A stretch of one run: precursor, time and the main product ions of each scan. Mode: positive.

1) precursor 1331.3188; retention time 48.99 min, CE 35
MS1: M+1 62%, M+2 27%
masses = [381.0484, 409.2691, 409.3015, 409.3498, 467.0222, 480.4429, 502.2970, 541.7935, 541.9393, 552.2816, 552.4991, 552.5566, 565.8179, 613.9190, 650.0030, 650.0594, 690.6232, 690.8134, 754.8945, 791.1945, 791.9698, 1019.8501, 1020.7414, 1038.0986, 1084.2485, 1105.0421, 1113.4982, 1120.2456]
heights = [41, 46, 48, 17, 18, 50, 44, 17, 16, 19, 30, 54, 21, 100, 53, 55, 37, 20, 16, 22, 17, 24, 17, 18, 24, 55, 18, 17]

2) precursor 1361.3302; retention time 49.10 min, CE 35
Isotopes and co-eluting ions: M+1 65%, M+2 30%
masses = [374.0212, 374.1422, 409.2776, 421.0795, 449.9158, 480.2743, 480.3863, 493.5344, 493.5858, 613.6224, 613.9077, 613.9802, 650.0216, 652.5656, 658.0683, 713.4752, 713.8952, 771.5450, 850.0226, 920.5147, 922.7587, 963.4503, 1003.9180, 1004.5470, 1241.1097, 1242.9746, 1340.1246, 1341.3981]
heights = [27, 27, 100, 22, 45, 28, 22, 27, 29, 26, 58, 43, 85, 36, 23, 24, 27, 26, 65, 23, 26, 24, 28, 56, 26, 31, 31, 26]

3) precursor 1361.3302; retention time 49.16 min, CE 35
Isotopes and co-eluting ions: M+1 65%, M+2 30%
masses = [409.1762, 409.2717, 502.2874, 506.2305, 511.7072, 511.7662, 552.5997, 562.3167, 562.8369, 581.4437, 613.9017, 644.0215, 736.9725, 834.6326, 835.0917, 835.3145, 920.5980, 921.7089, 932.2011, 949.8425, 950.7302, 951.4182, 973.7189, 1004.5505, 1315.6237]
heights = [19, 67, 50, 25, 15, 21, 18, 18, 20, 15, 100, 16, 15, 16, 18, 22, 16, 15, 19, 25, 16, 16, 17, 40, 15]

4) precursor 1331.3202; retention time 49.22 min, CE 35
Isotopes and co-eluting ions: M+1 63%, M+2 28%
masses = [356.4289, 480.4686, 504.1212, 526.1587, 530.0685, 581.5390, 613.8464, 613.9334, 649.9514, 650.0383, 761.5761, 770.6031, 773.3823, 788.8119, 789.2142, 789.3480, 798.5488, 798.6924, 799.0777, 831.7665, 832.1865, 832.4988, 849.9769, 1104.9917, 1177.4813, 1309.2094, 1309.7522, 1309.9282]
heights = [39, 61, 34, 83, 21, 87, 100, 77, 66, 83, 21, 19, 25, 20, 45, 34, 20, 20, 21, 26, 19, 23, 56, 48, 30, 25, 20, 24]

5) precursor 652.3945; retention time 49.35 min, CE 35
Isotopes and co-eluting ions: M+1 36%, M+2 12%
masses = [191.0733, 235.0995, 235.1539, 236.1040, 271.0600, 272.0633, 273.0658, 279.1258, 279.1805, 323.1520, 367.1776, 368.1791, 411.2050, 411.2593, 434.1139, 435.1185, 455.2281, 476.1273, 497.2760, 499.3102, 519.1127, 520.1163, 521.1194, 531.2779, 566.1590, 613.9080, 617.3563, 618.3602]
heights = [18, 41, 4, 4, 86, 86, 15, 33, 5, 7, 14, 3, 12, 3, 4, 4, 4, 4, 3, 8, 16, 63, 36, 3, 6, 9, 100, 48]

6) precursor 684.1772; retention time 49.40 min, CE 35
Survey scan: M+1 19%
masses = [206.8095, 234.0409, 234.0565, 241.2870, 280.2246, 315.7328, 324.8482, 325.0247, 334.7993, 409.2800, 455.5352, 467.6657, 475.1021, 488.3115, 502.1461, 502.2908, 526.0211, 551.9863, 552.1340, 573.7120, 573.7722, 613.9379, 614.6105, 637.6487, 637.9712, 649.8621, 649.9887, 650.0567]
heights = [22, 23, 23, 26, 23, 56, 21, 25, 24, 53, 20, 25, 23, 28, 20, 100, 22, 25, 41, 22, 20, 39, 22, 22, 25, 22, 45, 59]

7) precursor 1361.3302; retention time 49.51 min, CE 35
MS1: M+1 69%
masses = [409.2897, 457.9873, 458.1104, 502.0731, 502.2690, 502.3090, 613.8983, 621.8248, 621.9482, 650.0181, 788.9213, 789.3010, 920.6537, 981.5323, 1103.9547, 1330.8130, 1331.4097]
heights = [52, 18, 23, 36, 37, 45, 85, 24, 28, 100, 24, 58, 21, 18, 20, 30, 23]

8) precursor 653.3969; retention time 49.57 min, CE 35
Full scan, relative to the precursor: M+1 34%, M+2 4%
masses = [182.9413, 259.2699, 270.8920, 270.9391, 271.0606, 272.0636, 273.0062, 273.0663, 276.2666, 279.3508, 315.7355, 368.9042, 395.2803, 409.2806, 461.4445, 461.4990, 477.1330, 496.1174, 502.2957, 519.1152, 520.1160, 520.9279, 521.1205, 567.1610, 611.2910, 613.9170, 649.8063, 650.0272]
heights = [3, 3, 3, 2, 40, 33, 2, 24, 5, 2, 5, 4, 3, 6, 2, 3, 8, 4, 9, 13, 23, 3, 100, 12, 4, 17, 3, 18]

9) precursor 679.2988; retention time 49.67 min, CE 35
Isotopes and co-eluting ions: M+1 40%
masses = [315.7324, 381.0392, 386.4452, 409.2784, 441.9104, 444.8515, 445.1938, 466.4071, 466.5194, 475.4189, 475.5721, 487.4160, 490.2811, 502.0592, 502.2936, 525.5192, 525.7071, 525.8480, 525.9971, 564.6362, 602.5707, 613.9111, 650.0195]
heights = [31, 15, 9, 63, 10, 12, 14, 11, 12, 10, 11, 10, 22, 11, 48, 12, 18, 12, 15, 13, 22, 100, 84]

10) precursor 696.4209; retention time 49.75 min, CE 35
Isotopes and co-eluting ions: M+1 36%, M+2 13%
masses = [186.9524, 188.9003, 220.2665, 309.7048, 315.7306, 335.9497, 346.6714, 346.7695, 346.8334, 409.2311, 409.2764, 419.8482, 420.0403, 463.9066, 464.4476, 502.2906, 503.1921, 538.4719, 538.5457, 581.5185, 587.6287, 587.7635, 613.9114, 623.2308, 623.5391, 623.7528, 650.0201, 661.3906]
heights = [11, 11, 14, 12, 32, 11, 11, 11, 15, 11, 45, 12, 14, 10, 11, 37, 21, 15, 12, 12, 11, 14, 51, 14, 15, 19, 100, 29]

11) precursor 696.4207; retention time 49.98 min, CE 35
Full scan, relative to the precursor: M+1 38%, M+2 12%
masses = [202.7984, 220.9810, 220.9944, 221.0211, 221.0363, 264.8285, 264.9088, 281.1970, 334.9039, 348.2482, 348.2996, 367.1771, 393.3965, 394.6666, 435.0236, 456.2177, 456.2383, 502.2739, 502.3305, 540.4438, 613.8798, 649.6459, 650.0357, 661.3843, 662.3835, 689.8087, 690.0081, 690.9155]
heights = [10, 7, 8, 11, 9, 9, 9, 8, 9, 9, 8, 11, 8, 18, 9, 8, 8, 8, 8, 14, 18, 12, 44, 100, 40, 10, 8, 7]

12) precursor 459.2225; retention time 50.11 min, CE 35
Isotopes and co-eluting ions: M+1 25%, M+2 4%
masses = [190.8929, 207.9357, 211.1698, 213.8986, 213.9386, 351.7259, 351.7955, 360.7503, 379.1024, 385.1968, 385.2517, 387.6607, 390.2039, 390.2400, 406.1021, 409.2863]
heights = [38, 29, 100, 34, 34, 41, 28, 34, 36, 31, 35, 29, 49, 28, 30, 74]

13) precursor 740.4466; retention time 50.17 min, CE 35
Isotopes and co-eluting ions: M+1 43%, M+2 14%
masses = [228.1365, 238.8160, 262.7753, 262.8051, 267.3095, 295.7589, 310.2628, 312.1593, 312.2245, 376.6776, 397.1561, 397.2958, 408.8852, 408.9877, 409.2807, 411.1499, 443.0268, 443.8557, 460.2964, 460.4390, 502.2971, 591.2189, 593.1544, 597.8875, 613.9144, 649.7660, 650.0297, 734.1656]
heights = [16, 16, 18, 16, 19, 19, 16, 18, 16, 27, 19, 16, 21, 20, 56, 29, 22, 21, 17, 19, 45, 17, 33, 19, 90, 18, 100, 16]

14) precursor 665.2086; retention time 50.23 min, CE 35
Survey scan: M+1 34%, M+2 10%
masses = [194.0167, 260.7610, 271.0601, 371.6732, 409.2794, 409.8432, 409.8827, 425.0274, 425.1374, 433.1154, 434.1161, 452.7119, 452.8246, 533.0334, 548.3882, 548.5495, 548.9159, 552.4152, 559.5288, 598.0773, 613.4763, 613.9138, 614.8036, 614.9399, 619.7769, 620.0273, 620.3329, 650.0282]
heights = [11, 24, 32, 12, 34, 15, 20, 27, 13, 17, 40, 12, 11, 24, 17, 15, 12, 14, 16, 13, 11, 100, 12, 12, 13, 14, 11, 99]

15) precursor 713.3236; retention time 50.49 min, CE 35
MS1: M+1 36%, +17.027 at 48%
masses = [186.7988, 186.8250, 251.1608, 276.8132, 291.9514, 292.0333, 334.8271, 372.3449, 380.9850, 398.7026, 398.7817, 409.2924, 424.0268, 441.8342, 579.5533, 579.8013, 579.8890, 613.7868, 613.9070, 613.9638, 614.3177, 649.4415, 649.8011, 649.9490, 650.0401, 650.1340, 671.4304, 690.1828]
heights = [17, 22, 33, 16, 13, 14, 18, 15, 15, 14, 16, 45, 29, 22, 16, 23, 13, 12, 27, 25, 12, 18, 15, 14, 100, 23, 15, 16]

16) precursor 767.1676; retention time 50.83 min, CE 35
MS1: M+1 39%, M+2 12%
masses = [258.0525, 301.0709, 302.0746, 463.1245, 464.1298, 505.1354, 519.1145, 520.1200, 531.1148, 549.1251, 613.9255, 635.1257, 636.1311, 650.0439, 681.1677, 682.1710, 749.1608, 750.1802]
heights = [4, 67, 9, 9, 3, 7, 7, 2, 3, 100, 3, 9, 3, 4, 28, 9, 4, 2]

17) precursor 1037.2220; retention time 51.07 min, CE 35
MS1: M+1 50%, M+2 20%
masses = [328.1218, 328.2355, 345.4012, 350.6720, 356.3835, 360.7438, 360.8212, 382.6699, 409.2826, 441.9422, 442.0533, 502.4222, 512.7447, 512.8666, 613.9341, 650.0085, 650.0788, 690.6708, 850.0529, 945.8282, 946.0297, 971.5755, 972.9001, 973.1036, 983.6609, 1004.6253, 1005.0964, 1005.2836]
heights = [16, 17, 22, 20, 19, 17, 16, 16, 42, 30, 29, 24, 17, 17, 75, 43, 32, 100, 61, 19, 22, 16, 22, 18, 28, 47, 24, 20]

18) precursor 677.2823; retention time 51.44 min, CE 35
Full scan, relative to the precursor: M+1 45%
masses = [200.2099, 239.7751, 239.7901, 263.7547, 263.8000, 304.2957, 334.8432, 409.2787, 442.1384, 458.5581, 470.6720, 470.8934, 526.1144, 581.1268, 581.7035, 582.2965, 582.3715, 613.7390, 613.9477, 649.8851, 650.0230, 665.7947, 666.0513]
heights = [13, 13, 14, 12, 16, 12, 14, 43, 14, 13, 11, 14, 14, 11, 16, 12, 14, 11, 11, 13, 100, 15, 18]

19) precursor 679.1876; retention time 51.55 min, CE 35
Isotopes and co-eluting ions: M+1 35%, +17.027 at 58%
masses = [195.9292, 195.9440, 225.8152, 271.0601, 325.9167, 325.9475, 356.4009, 394.6847, 409.2719, 409.3023, 422.2750, 425.0276, 485.8358, 526.0477, 566.4694, 566.6364, 593.1570, 613.9228, 614.0698, 614.6455, 638.2909, 646.0074, 650.0059]
heights = [9, 8, 10, 100, 11, 10, 9, 14, 12, 25, 12, 19, 11, 14, 8, 9, 30, 65, 12, 14, 8, 18, 31]

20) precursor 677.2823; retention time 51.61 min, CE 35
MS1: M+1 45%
masses = [302.1373, 348.1767, 348.1982, 355.3594, 372.3242, 381.0929, 405.6818, 409.2893, 409.3142, 425.0352, 480.4070, 518.9298, 613.9190, 650.0456]
heights = [23, 20, 10, 10, 11, 10, 10, 53, 16, 16, 15, 15, 26, 100]

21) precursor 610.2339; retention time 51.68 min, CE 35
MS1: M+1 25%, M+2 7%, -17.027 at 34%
masses = [169.0569, 197.1386, 252.7979, 308.9792, 309.1042, 309.1337, 315.7667, 346.3800, 356.4247, 392.0623, 392.9942, 409.2755, 437.1246, 462.8152, 462.8995, 500.0516, 502.1995, 521.1688, 521.2789, 539.1788, 557.1873, 557.3290, 557.4425, 569.3795, 574.9686, 575.2020, 581.1528, 581.4056]
heights = [7, 7, 6, 6, 8, 100, 9, 6, 7, 6, 8, 26, 14, 6, 6, 8, 7, 26, 8, 58, 49, 8, 7, 8, 7, 18, 6, 6]

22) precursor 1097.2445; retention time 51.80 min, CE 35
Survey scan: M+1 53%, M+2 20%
masses = [296.6814, 356.3481, 381.0706, 383.9239, 409.1669, 409.2830, 425.9925, 426.1115, 430.5161, 442.1173, 454.7487, 454.7734, 460.0297, 460.1382, 581.5583, 581.7197, 581.8477, 613.9150, 650.0265, 700.8475, 756.9316, 757.0757, 883.5217, 883.7449, 991.5151, 991.8212, 991.8954, 1004.5888]
heights = [13, 18, 20, 16, 15, 60, 14, 17, 16, 12, 12, 15, 15, 16, 19, 17, 14, 52, 100, 17, 16, 14, 16, 20, 12, 13, 13, 39]

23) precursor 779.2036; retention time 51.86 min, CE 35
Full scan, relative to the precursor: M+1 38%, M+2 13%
masses = [271.0602, 409.2860, 433.1122, 475.1226, 519.1141, 613.9233, 693.1985, 736.7028]
heights = [42, 4, 6, 4, 100, 3, 3, 6]

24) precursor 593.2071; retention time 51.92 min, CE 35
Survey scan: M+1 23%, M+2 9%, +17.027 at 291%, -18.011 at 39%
masses = [197.8380, 258.9577, 259.0042, 315.7061, 334.9090, 341.2177, 341.2566, 341.6750, 381.2490, 385.2433, 409.2686, 425.0132, 425.1348, 425.2758, 467.2267, 467.4659, 552.6183]
heights = [10, 10, 13, 9, 8, 69, 7, 7, 100, 40, 18, 17, 8, 69, 10, 8, 9]

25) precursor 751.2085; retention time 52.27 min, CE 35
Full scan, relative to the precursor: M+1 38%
masses = [271.0594, 433.1129, 503.1534, 519.1117, 520.1157, 521.1194, 613.9126, 650.0197, 665.2110]
heights = [24, 5, 4, 100, 6, 2, 6, 4, 3]

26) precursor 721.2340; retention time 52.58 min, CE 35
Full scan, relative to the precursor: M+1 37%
masses = [221.0092, 271.0604, 271.2502, 276.2645, 294.1771, 397.4183, 412.1111, 433.1129, 433.2096, 433.2936, 436.0284, 441.8384, 545.1758, 557.8257, 559.1835, 613.9077, 613.9885, 650.0197, 713.3785, 714.2596, 714.9354]
heights = [5, 100, 3, 5, 2, 2, 2, 66, 3, 2, 3, 2, 2, 2, 19, 17, 3, 15, 4, 2, 2]

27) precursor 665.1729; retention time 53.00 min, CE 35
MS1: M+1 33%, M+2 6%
masses = [271.0604, 312.9985, 313.0578, 313.1834, 350.7909, 378.0143, 378.2560, 378.2991, 379.7686, 409.0356, 409.2722, 441.7763, 475.5556, 507.9879, 532.9399, 533.1302, 533.5333, 613.9042, 650.0140, 650.1587, 660.7052, 661.0261, 661.0889]
heights = [57, 3, 3, 3, 6, 3, 3, 4, 3, 2, 14, 4, 3, 3, 3, 100, 2, 10, 17, 3, 3, 2, 3]

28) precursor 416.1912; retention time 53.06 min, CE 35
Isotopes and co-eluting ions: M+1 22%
masses = [113.0073, 114.1017, 119.9166, 119.9249, 140.0052, 140.0204, 150.8506, 165.9748, 199.2379, 199.2490, 199.2539, 206.0157, 206.8655, 206.8753, 243.8865, 288.0011, 288.0859, 288.1711, 346.4280, 394.6548, 394.6945, 409.1468, 409.2744, 414.1759, 414.3907]
heights = [25, 19, 16, 18, 15, 25, 14, 16, 14, 14, 15, 17, 15, 14, 15, 18, 16, 20, 19, 29, 21, 16, 100, 14, 16]

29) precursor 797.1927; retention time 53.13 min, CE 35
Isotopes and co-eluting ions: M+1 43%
masses = [221.8855, 271.0599, 276.2624, 276.2881, 320.0160, 346.1112, 394.6614, 409.2800, 466.1683, 518.1506, 519.1135, 520.1162, 552.5237, 557.7663, 581.9212, 613.9166, 616.7106, 649.7884, 650.0313, 713.9401, 715.5399, 736.6919, 756.1658, 756.2339, 760.3468, 786.4885, 789.1400, 789.3152]
heights = [3, 35, 3, 3, 3, 3, 3, 11, 3, 3, 100, 30, 8, 3, 3, 21, 5, 3, 14, 3, 3, 14, 3, 3, 4, 3, 3, 10]

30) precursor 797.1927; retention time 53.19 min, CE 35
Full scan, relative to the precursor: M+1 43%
masses = [271.0602, 272.0636, 433.1138, 475.1246, 519.1143, 520.1180, 527.1409, 549.1407, 651.1579]
heights = [35, 4, 5, 2, 100, 22, 2, 4, 4]

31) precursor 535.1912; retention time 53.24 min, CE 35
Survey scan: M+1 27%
masses = [142.0420, 156.1159, 183.1880, 191.1213, 221.7613, 287.0550, 294.7209, 294.8381, 306.9437, 327.9855, 334.8594, 341.7943, 387.7758, 387.9558, 387.9882, 404.8931, 404.9913, 409.2547, 417.8750, 418.1139, 418.1671, 421.2428, 421.3358, 424.3104, 509.1696, 526.0662, 526.2115, 526.2883]
heights = [31, 29, 20, 25, 26, 67, 27, 20, 42, 21, 25, 24, 22, 34, 24, 20, 23, 100, 19, 23, 28, 23, 23, 18, 24, 20, 43, 25]

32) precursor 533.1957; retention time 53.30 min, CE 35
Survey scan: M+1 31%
masses = [158.9848, 168.0782, 278.8466, 279.9374, 279.9836, 285.0760, 285.1287, 307.0991, 307.1407, 327.0858, 407.8093, 409.0921, 409.2667, 441.8165, 441.9215, 443.4287, 443.6975, 445.7275, 446.0834, 460.4289]
heights = [13, 14, 18, 13, 15, 100, 12, 14, 14, 33, 14, 13, 52, 16, 16, 14, 13, 13, 13, 33]

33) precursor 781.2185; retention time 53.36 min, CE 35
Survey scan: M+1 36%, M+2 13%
masses = [235.1160, 243.0422, 259.7187, 267.7142, 285.2906, 285.3099, 286.0453, 298.1991, 301.0708, 301.1372, 312.6741, 377.9431, 377.9866, 381.0570, 414.1316, 414.2350, 441.4775, 442.9962, 475.8009, 480.5678, 482.0449, 482.1839, 549.2849, 558.2719, 613.5060, 613.9031, 650.0121, 738.4479]
heights = [17, 16, 18, 16, 14, 12, 12, 13, 100, 12, 17, 14, 12, 13, 21, 13, 12, 14, 12, 12, 16, 14, 12, 15, 12, 69, 90, 19]

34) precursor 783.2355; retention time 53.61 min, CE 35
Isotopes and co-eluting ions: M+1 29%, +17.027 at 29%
masses = [205.1118, 217.7603, 217.8533, 225.0445, 238.9946, 243.3022, 244.1496, 251.1405, 253.1709, 267.1638, 269.8490, 334.7546, 394.7861, 394.8634, 409.2715, 433.2744, 433.4469, 463.9895, 464.0530, 490.4195, 495.1234, 551.1284, 613.8919, 650.0132, 650.1479, 668.7921, 770.4811, 770.7912]
heights = [15, 14, 11, 13, 9, 10, 11, 21, 9, 10, 14, 10, 11, 14, 46, 9, 15, 12, 16, 15, 10, 31, 42, 100, 10, 15, 16, 17]

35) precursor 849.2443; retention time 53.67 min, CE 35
masses = [237.7820, 237.8159, 271.0601, 394.6722, 409.2943, 409.3343, 454.0835, 518.1597, 518.3613, 519.1145, 552.2305, 552.5103, 601.1937, 613.9302, 633.8550, 633.9940, 650.0451, 650.2949, 691.0400, 691.3425, 692.0613, 736.5069, 736.6883, 736.7556, 753.6486, 754.1977, 814.2223, 814.4404]
heights = [2, 3, 38, 3, 6, 3, 3, 2, 3, 100, 3, 3, 6, 18, 2, 3, 20, 4, 3, 5, 4, 2, 3, 4, 3, 3, 3, 3]

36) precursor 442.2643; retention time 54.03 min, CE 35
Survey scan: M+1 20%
masses = [117.9095, 117.9207, 141.0697, 154.0841, 154.0967, 157.9621, 223.0510, 223.1282, 233.8506, 233.8869, 241.0262, 241.1077, 256.3100, 261.9962, 276.2610, 276.2769, 295.1033, 295.1652, 300.9355, 307.8614, 315.6862, 315.7573, 324.6526, 396.8236, 413.8778, 423.4290, 435.6973, 439.6723]
heights = [19, 23, 37, 22, 24, 20, 26, 27, 18, 18, 18, 20, 21, 28, 36, 21, 100, 18, 40, 17, 22, 23, 31, 19, 26, 22, 18, 23]

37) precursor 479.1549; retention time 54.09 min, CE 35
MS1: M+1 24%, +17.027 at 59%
masses = [126.9466, 136.8539, 156.0896, 158.8050, 178.1542, 178.1698, 178.2026, 206.9772, 207.0232, 214.1274, 214.1508, 251.0714, 251.1467, 263.9322, 263.9853, 276.6914, 315.6841, 339.3426, 377.7199, 387.8200, 387.9237, 409.2707, 441.7784, 441.8887, 442.0436]
heights = [16, 30, 22, 22, 23, 20, 20, 29, 21, 25, 19, 30, 44, 26, 34, 22, 20, 20, 24, 19, 22, 100, 19, 30, 21]

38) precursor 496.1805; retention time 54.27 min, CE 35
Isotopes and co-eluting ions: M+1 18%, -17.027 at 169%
masses = [162.0883, 180.9373, 207.9750, 264.1322, 264.8263, 315.6862, 356.4139, 380.9324, 409.2623, 409.8126, 409.8582, 409.9175, 419.0733, 419.2294, 419.2626, 461.2000, 461.2625, 480.3764, 480.5777]
heights = [61, 33, 41, 25, 30, 31, 32, 53, 100, 35, 42, 28, 26, 61, 28, 72, 27, 26, 30]

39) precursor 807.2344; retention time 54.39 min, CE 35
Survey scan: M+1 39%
masses = [226.8828, 230.2045, 260.0046, 260.0370, 271.0591, 281.2787, 321.7254, 375.0480, 409.1872, 409.2427, 409.2745, 460.1828, 460.3630, 460.4104, 462.1598, 462.3300, 480.1976, 480.2527, 489.4175, 518.2003, 519.1117, 520.3461, 559.1782, 694.9981, 722.6808, 784.9279, 785.0919, 789.2655]
heights = [4, 6, 4, 4, 28, 7, 6, 4, 5, 6, 8, 4, 4, 6, 5, 7, 4, 5, 4, 4, 100, 4, 10, 5, 5, 5, 4, 11]

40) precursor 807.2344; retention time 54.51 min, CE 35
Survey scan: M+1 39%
masses = [271.0599, 272.0634, 433.1134, 475.1244, 501.1038, 519.1138, 520.1175, 521.1188, 559.1821, 807.2358]
heights = [89, 13, 13, 4, 3, 100, 18, 2, 6, 47]

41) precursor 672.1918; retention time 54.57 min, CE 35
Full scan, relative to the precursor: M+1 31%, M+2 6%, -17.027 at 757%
masses = [279.1277, 409.1627, 409.2727, 437.4077, 442.0952, 447.4716, 499.4398, 499.7793, 500.0174, 525.7520, 525.9167, 526.3387, 560.2678, 581.5598, 582.7616, 582.8540, 582.9754, 622.4441, 622.4908, 622.6102, 622.6948]
heights = [30, 20, 100, 25, 25, 21, 23, 20, 20, 22, 25, 22, 24, 45, 32, 28, 26, 21, 23, 28, 22]

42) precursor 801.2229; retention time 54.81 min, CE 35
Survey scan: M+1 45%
masses = [229.9468, 286.0477, 301.0709, 409.2759, 463.1268, 650.0176, 661.7712, 783.2166, 789.3110]
heights = [2, 11, 100, 5, 3, 6, 2, 5, 5]

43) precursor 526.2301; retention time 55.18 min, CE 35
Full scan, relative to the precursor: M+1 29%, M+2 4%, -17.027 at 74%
masses = [160.1094, 239.8357, 283.7026, 285.7584, 285.7753, 294.9002, 308.1107, 309.1335, 339.3448, 339.3590, 345.1550, 362.0090, 379.6840, 379.9813, 380.0193, 380.1204, 380.2793, 380.3199, 380.9609, 381.0479, 409.2683, 439.1722, 439.2540, 464.1047, 479.2530, 479.4863, 518.7654]
heights = [5, 3, 5, 3, 5, 5, 4, 24, 4, 4, 11, 37, 3, 3, 100, 4, 4, 4, 3, 7, 7, 6, 4, 4, 3, 4, 3]

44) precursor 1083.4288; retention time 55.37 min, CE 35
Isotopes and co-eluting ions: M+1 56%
masses = [370.1494, 370.2815, 409.2667, 410.2357, 410.2769, 410.3579, 520.6551, 520.8430, 526.1091, 527.1529, 649.8607, 650.0022, 650.3646, 701.7195, 737.8683, 789.2914, 827.2621, 827.8708, 849.9994, 862.4827, 921.3822, 1052.7087, 1053.6901, 1054.0665, 1054.3270, 1055.2717]
heights = [24, 11, 33, 14, 12, 12, 13, 11, 11, 11, 13, 100, 15, 11, 17, 41, 17, 15, 32, 11, 59, 11, 15, 11, 14, 15]

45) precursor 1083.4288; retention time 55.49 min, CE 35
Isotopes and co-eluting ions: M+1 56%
masses = [323.8269, 323.8811, 334.7697, 361.2868, 441.9541, 442.0591, 469.9551, 470.1221, 480.3229, 532.2510, 532.5282, 548.0836, 548.1957, 555.2994, 555.6541, 581.2850, 650.0107, 650.2909, 690.2726, 690.6250, 736.5209, 788.7484, 789.2784, 920.2489, 920.8402, 921.3763, 1004.1229, 1004.5546]
heights = [22, 19, 22, 26, 23, 19, 23, 20, 24, 20, 23, 36, 33, 21, 24, 27, 100, 25, 21, 41, 31, 21, 69, 22, 50, 22, 19, 63]

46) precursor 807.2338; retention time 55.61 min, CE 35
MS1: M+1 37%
masses = [251.2017, 253.0650, 253.1070, 271.0602, 271.1284, 275.1746, 289.1279, 394.9740, 409.2682, 420.8650, 433.1188, 471.0048, 480.4928, 518.7349, 519.1141, 529.2609, 559.1806, 626.3618, 626.5873, 650.0035]
heights = [2, 2, 3, 45, 2, 2, 11, 2, 7, 3, 5, 3, 3, 2, 100, 2, 15, 2, 3, 6]

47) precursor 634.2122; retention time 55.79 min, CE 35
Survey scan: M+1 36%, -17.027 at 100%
masses = [210.9309, 210.9698, 211.0004, 212.2321, 212.2656, 238.9710, 274.9256, 284.7865, 326.9385, 373.6687, 380.9140, 381.0596, 409.2746, 441.9528, 490.2660, 490.3710, 532.8068, 556.2388, 582.0220, 613.4698]
heights = [27, 33, 31, 29, 40, 32, 64, 28, 48, 47, 42, 65, 100, 32, 38, 48, 42, 75, 29, 36]

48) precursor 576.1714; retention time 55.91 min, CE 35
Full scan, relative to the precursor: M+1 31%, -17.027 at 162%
masses = [215.8416, 234.8590, 244.0293, 269.2218, 297.1926, 297.2255, 297.2587, 334.8698, 347.2086, 381.0381, 395.0463, 395.0989, 409.2647, 409.2939, 467.1989, 480.2159, 480.4315, 508.3466, 508.6655, 526.1864, 529.9592, 530.0251, 544.3658, 544.4186, 544.9009]
heights = [60, 32, 45, 41, 33, 43, 38, 53, 39, 47, 29, 78, 73, 76, 69, 32, 77, 47, 44, 100, 35, 30, 52, 55, 40]

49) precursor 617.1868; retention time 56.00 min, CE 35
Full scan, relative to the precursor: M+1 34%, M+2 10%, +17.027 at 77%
masses = [208.1242, 208.1564, 208.1745, 242.7319, 314.6931, 314.7355, 317.9233, 356.3302, 359.9618, 380.8070, 394.4645, 394.6584, 418.4839, 427.0793, 453.8955, 454.0101, 485.9685, 526.1590, 526.3505, 581.0453, 581.1357, 581.2087, 597.5070, 613.9026]
heights = [19, 22, 27, 20, 22, 34, 20, 24, 21, 20, 37, 67, 24, 20, 22, 37, 32, 100, 28, 32, 26, 22, 27, 34]

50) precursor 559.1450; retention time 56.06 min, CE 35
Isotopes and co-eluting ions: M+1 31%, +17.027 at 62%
masses = [162.0615, 162.0759, 162.0862, 188.1317, 193.1406, 193.1552, 205.9932, 208.0370, 240.1847, 249.0275, 254.1998, 254.2197, 254.2461, 290.8033, 356.3908, 409.2738, 409.3618, 435.6559, 480.2256, 526.3265, 526.4864]
heights = [19, 18, 25, 41, 23, 19, 17, 22, 19, 20, 19, 22, 25, 48, 26, 100, 21, 22, 18, 22, 40]

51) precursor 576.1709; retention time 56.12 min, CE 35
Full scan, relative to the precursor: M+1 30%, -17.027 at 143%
masses = [395.0978, 396.1013, 559.1467]
heights = [100, 39, 9]

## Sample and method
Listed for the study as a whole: Petroselinum crispum, blank sample
Mass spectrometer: LTQ-FT (Thermo Fisher Scientific)
This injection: organism: Petroselinum crispum; treatment: greenhouse grown, 34S labeled; tissue: shoot; cultivar: Paramount
Data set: LC-MS analysis of parsley
